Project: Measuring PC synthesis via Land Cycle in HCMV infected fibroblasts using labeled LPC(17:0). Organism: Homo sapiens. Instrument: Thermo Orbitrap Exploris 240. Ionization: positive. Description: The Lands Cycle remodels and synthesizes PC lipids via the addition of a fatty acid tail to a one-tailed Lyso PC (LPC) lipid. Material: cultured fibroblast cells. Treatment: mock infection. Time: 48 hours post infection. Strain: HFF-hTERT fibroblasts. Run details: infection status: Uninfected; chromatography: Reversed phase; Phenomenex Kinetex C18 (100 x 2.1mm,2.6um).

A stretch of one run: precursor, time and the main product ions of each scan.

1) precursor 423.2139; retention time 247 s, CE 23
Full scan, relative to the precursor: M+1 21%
103.9564 5
208.0904 4
219.2559 5
291.2045 4
357.1019 4
398.1754 4
423.2137 100

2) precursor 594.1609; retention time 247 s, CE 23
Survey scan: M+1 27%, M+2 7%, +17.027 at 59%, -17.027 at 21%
67.9076 10
83.9867 9
85.0631 9
143.0475 10
162.1731 11
184.0731 82
306.3110 11
577.1331 100

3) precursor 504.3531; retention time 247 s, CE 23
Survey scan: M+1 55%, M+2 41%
60.9037 58
91.0109 58
112.9139 68
195.0831 50
276.8335 52
299.0610 58
300.0613 100
346.2825 55
416.0386 90

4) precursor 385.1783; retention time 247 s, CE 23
85.0385 4
184.0361 4
194.0592 4
385.1784 100

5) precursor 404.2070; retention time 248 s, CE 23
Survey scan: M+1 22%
53.4908 84
66.1181 83
66.7466 100
69.6909 94
74.3878 81
111.5376 91
123.4730 84
125.8367 97
131.7554 83
209.4507 84
246.8520 91
344.5577 87
378.7856 82

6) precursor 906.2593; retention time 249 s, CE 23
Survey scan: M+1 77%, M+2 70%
221.0845 54
319.2336 28
355.0711 82
429.0882 100
485.0404 33
596.5201 32
703.4398 32

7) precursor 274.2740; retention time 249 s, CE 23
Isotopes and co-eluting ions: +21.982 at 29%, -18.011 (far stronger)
263.7842 4
274.2740 100

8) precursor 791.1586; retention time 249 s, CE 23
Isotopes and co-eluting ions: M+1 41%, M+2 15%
791.1578 100

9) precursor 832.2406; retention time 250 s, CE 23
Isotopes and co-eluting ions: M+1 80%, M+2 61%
107.9213 8
125.8925 7
202.0887 12
221.0849 10
239.0954 13
281.0513 14
284.0974 7
299.0620 27
355.0700 100
359.0279 11
415.0023 8
415.0379 21
429.0880 14
503.1068 9
511.2375 7
663.2689 7

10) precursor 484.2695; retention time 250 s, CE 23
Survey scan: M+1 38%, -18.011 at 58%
63.0184 27
73.9202 32
99.8983 28
149.0696 25
208.1844 27
484.2757 100

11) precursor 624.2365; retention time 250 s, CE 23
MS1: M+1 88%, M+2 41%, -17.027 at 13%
90.9770 17
106.0163 18
117.9358 17
118.1045 18
184.0735 100
196.8155 17
239.0944 28
262.7809 16
295.1032 39
367.3483 15
463.8228 17

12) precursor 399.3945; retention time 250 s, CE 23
66.8854 96
92.0712 100
258.7535 94
335.6804 90

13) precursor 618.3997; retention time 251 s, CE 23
71.9494 60
81.1067 49
102.1089 51
149.1316 48
184.0731 100
201.7984 52
237.0904 48
265.9973 51
271.1925 52
521.3633 57
538.5170 52
546.6671 46
567.8474 61
601.7784 50

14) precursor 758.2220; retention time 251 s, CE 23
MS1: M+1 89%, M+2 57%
91.0576 5
149.0449 7
167.0560 10
221.0849 13
225.0435 9
239.0953 13
281.0513 27
295.1036 7
299.0617 100
341.0182 7
355.0702 39
359.0286 28
415.0370 41
429.0885 54
503.1067 53
758.2189 6

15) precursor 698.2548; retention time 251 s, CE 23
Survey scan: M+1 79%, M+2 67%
189.8656 29
221.0848 77
239.0951 47
295.1039 100
299.0613 32
369.1225 85

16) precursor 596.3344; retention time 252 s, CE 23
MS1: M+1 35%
133.1195 5
184.0732 100
187.9415 5
319.3532 5
323.2434 6
349.0555 5
446.4703 6
579.1437 7
596.3328 13

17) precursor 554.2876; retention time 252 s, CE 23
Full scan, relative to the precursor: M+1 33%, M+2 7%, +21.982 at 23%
87.9762 5
134.8228 5
145.1003 5
170.0887 5
187.8613 5
203.0410 7
203.0532 5
255.8545 5
376.0284 5
413.2683 100
425.9837 6

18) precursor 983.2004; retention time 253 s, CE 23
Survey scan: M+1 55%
983.2004 100

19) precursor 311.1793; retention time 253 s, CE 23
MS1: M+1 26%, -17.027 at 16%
52.0686 55
91.0539 58
122.8858 66
173.8827 53
311.1801 100

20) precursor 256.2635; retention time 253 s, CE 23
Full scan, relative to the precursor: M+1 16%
256.2634 100

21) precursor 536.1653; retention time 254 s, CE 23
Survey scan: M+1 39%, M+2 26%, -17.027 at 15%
100.9495 21
105.0249 19
141.9439 26
184.0731 29
210.1968 20
281.0504 30
299.0620 100
415.0384 35
503.1054 48

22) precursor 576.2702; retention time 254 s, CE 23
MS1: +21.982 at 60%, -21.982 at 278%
71.9207 8
131.0328 8
164.0085 37
177.8947 8
362.6970 9
435.2515 41
517.2820 7
533.2270 100
576.2639 61

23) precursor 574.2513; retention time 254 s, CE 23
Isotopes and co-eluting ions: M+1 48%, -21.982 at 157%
73.9810 2
143.1280 2
184.0738 4
200.8699 2
249.9233 2
304.2720 2
463.2215 6
506.2642 2
519.9893 2
528.2464 11
574.2508 100

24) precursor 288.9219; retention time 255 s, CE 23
90.9766 100
141.8302 26
220.9347 97

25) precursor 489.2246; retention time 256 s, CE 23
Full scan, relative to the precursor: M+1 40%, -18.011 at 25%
110.9147 3
135.1320 3
324.6540 4
418.9938 5
441.7278 4
450.9090 4
489.2252 100

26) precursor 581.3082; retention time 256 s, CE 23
70.9007 33
80.1078 26
96.8896 30
107.0591 27
155.0105 38
184.0735 100
224.9772 30
275.7421 25
338.2578 26
339.2896 100
386.3028 26

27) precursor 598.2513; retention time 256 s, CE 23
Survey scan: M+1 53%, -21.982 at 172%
184.0734 5
256.9247 3
279.1354 4
279.9713 3
304.9191 3
337.6908 3
415.2326 3
487.2214 8
552.2453 11
582.1717 4
592.2799 4
598.2507 100

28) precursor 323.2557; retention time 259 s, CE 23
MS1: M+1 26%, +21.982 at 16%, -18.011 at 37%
107.0939 6
161.9202 5
323.2556 100

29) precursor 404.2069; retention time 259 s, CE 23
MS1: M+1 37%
55.0898 85
63.2757 86
66.5052 89
74.6606 93
78.5181 89
109.6028 91
116.4138 83
121.2354 97
129.1099 90
298.8654 100

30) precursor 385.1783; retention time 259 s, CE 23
54.0666 4
80.8930 4
217.8510 4
237.0785 4
326.1017 4
339.0349 4
385.1777 100

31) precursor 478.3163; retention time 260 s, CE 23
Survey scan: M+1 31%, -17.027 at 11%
63.4229 100
64.4914 94
71.7880 88
87.3149 84
96.6341 89
118.5672 98
155.6247 100
173.1035 100

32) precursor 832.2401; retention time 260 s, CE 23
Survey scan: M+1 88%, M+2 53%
87.0586 9
87.0763 8
90.0463 9
184.0867 9
239.0948 12
244.1756 9
281.0522 16
295.1042 9
299.0620 30
355.0699 100
359.0288 14
415.0381 12
429.0877 22
480.5050 7

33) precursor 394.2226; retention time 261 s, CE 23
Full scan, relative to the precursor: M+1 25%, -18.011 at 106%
61.9773 81
144.0670 100
166.8565 84
214.9908 82
221.1830 93
247.9307 96
318.3684 82
369.1050 93

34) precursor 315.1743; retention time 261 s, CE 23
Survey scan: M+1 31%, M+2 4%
74.9172 86
77.9854 89
301.0590 100

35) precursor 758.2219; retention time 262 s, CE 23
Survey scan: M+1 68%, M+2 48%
149.0448 7
167.0554 9
221.0851 18
225.0425 14
239.0943 18
281.0506 28
295.1037 7
299.0617 100
341.0179 7
344.9738 4
355.0699 41
359.0282 45
415.0364 41
429.0886 57
503.1074 57
758.2241 8

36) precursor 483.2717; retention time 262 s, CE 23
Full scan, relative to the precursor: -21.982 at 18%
56.2113 100
56.8029 95
58.4093 100
60.5971 82
66.4707 95
71.3666 92
77.9364 88
80.4836 83
96.7788 89
136.1935 88
184.2977 92
327.2972 95
409.6416 92

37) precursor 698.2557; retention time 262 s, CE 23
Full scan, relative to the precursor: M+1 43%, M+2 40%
124.1041 24
184.0733 100
201.9582 21
221.0843 49
225.0425 28
239.0951 71
295.1036 74
299.0610 28
311.9963 21
364.8115 23
369.1222 74
537.9530 22
649.3411 21

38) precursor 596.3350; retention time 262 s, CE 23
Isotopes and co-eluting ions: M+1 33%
88.9781 6
184.0732 100
296.0704 5
579.1363 4
596.3335 16

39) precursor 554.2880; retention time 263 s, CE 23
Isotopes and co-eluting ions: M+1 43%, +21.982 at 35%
413.2685 100

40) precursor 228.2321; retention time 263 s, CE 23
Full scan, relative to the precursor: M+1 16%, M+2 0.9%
228.2320 100

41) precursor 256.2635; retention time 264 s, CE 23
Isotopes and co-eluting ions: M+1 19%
256.2633 100

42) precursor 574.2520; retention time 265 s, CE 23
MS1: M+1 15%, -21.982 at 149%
144.1434 1
167.9795 3
184.0734 4
251.1138 1
315.8271 1
363.3492 1
462.1181 1
463.2210 8
506.2632 5
528.2443 12
548.2029 1
574.2510 100

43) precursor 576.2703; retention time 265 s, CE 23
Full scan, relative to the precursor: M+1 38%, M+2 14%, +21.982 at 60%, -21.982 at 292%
87.9144 5
88.9777 4
101.9009 6
120.9660 6
145.1597 5
164.0081 41
225.8527 5
435.2507 43
456.0839 6
487.2213 11
518.3171 6
533.2272 100
576.2650 66

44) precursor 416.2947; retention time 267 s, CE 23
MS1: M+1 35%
83.9594 99
206.8671 100
216.0596 93
240.0053 96

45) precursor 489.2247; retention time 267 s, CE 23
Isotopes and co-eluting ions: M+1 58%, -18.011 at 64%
62.0915 3
77.0655 3
172.7880 3
267.8639 3
347.3208 3
475.3935 3
489.2249 100

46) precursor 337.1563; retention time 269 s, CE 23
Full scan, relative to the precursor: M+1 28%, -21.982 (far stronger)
63.0250 7
74.9799 7
83.1123 8
113.9794 7
129.0158 8
195.7713 8
337.1562 100

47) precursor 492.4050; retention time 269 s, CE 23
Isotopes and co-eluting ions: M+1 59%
79.9505 57
184.0740 100
456.5148 60
489.1658 73

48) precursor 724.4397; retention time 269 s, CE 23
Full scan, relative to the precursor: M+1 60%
107.9801 11
119.0196 11
159.9918 12
183.0371 10
184.0730 100
304.0720 12
341.1245 14
431.1891 11
581.5968 11

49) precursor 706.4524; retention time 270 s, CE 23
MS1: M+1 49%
76.9816 45
80.0941 43
184.0732 100
212.8785 46
228.9301 45
259.1700 63
262.2198 54
440.5261 57
501.8559 44

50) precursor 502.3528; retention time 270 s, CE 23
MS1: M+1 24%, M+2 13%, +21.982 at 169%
57.0699 15
131.9108 6
139.1520 6
149.0232 100
164.0082 34
167.0332 8
179.1790 7
223.0962 17
245.2268 19
263.2370 32
280.2633 36
299.0609 18
339.2881 15
361.2731 18
415.0356 10
459.2477 75
502.3518 17

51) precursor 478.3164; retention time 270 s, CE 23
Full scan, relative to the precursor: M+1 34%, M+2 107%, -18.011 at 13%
79.9235 100
82.9502 79
128.9745 95
134.9723 98
225.9462 87
263.9329 83

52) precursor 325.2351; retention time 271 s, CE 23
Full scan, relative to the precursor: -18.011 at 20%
57.0868 5
66.9948 4
69.9231 4
177.1516 4
240.1577 4
241.1699 4
325.2348 100

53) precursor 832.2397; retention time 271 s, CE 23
94.0824 7
202.0888 10
221.0841 11
239.0960 15
281.0521 13
295.1040 7
299.0620 31
344.7454 7
355.0702 100
355.0958 8
359.0286 10
415.0369 15
429.0898 22
438.0367 8
498.1649 6
503.1073 9

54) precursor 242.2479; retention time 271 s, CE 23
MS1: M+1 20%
88.0756 1
242.2478 100

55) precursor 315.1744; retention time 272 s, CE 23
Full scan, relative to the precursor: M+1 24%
80.0212 65
117.0701 100
239.0596 63
283.2057 64

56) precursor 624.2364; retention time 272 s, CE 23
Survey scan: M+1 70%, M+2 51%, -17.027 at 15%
146.9860 7
175.8286 8
184.0733 100
185.0765 13
215.0467 8
239.0954 9
295.1028 17
314.7142 7
369.1219 14

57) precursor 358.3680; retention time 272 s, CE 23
64.9544 1
358.3679 100

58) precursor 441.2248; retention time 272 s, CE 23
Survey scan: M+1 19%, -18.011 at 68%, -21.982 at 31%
100.9759 2
160.9388 2
441.2245 100

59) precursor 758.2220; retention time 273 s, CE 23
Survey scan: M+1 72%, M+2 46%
149.0449 11
167.0556 7
184.0734 4
221.0844 10
225.0427 6
239.0945 18
281.0509 34
295.1032 10
299.0617 100
341.0184 10
355.0704 45
359.0285 33
369.1237 5
415.0363 37
429.0887 66
503.1074 59
758.2261 6

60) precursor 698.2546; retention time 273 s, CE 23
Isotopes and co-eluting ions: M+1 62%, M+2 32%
163.7969 10
184.0734 100
202.8765 8
221.0841 23
225.0439 8
239.0950 27
295.1035 22
299.0618 9
369.1225 28
663.4445 13

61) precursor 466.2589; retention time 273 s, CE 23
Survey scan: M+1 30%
55.0145 82
78.0980 96
122.9100 100
239.2415 87

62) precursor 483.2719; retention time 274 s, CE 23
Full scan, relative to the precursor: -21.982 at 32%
60.0132 19
67.9257 20
177.1127 21
203.0852 100
226.2250 22
242.7513 22
415.8174 20
467.3569 27

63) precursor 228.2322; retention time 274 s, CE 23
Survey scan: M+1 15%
88.0757 1
228.2321 100
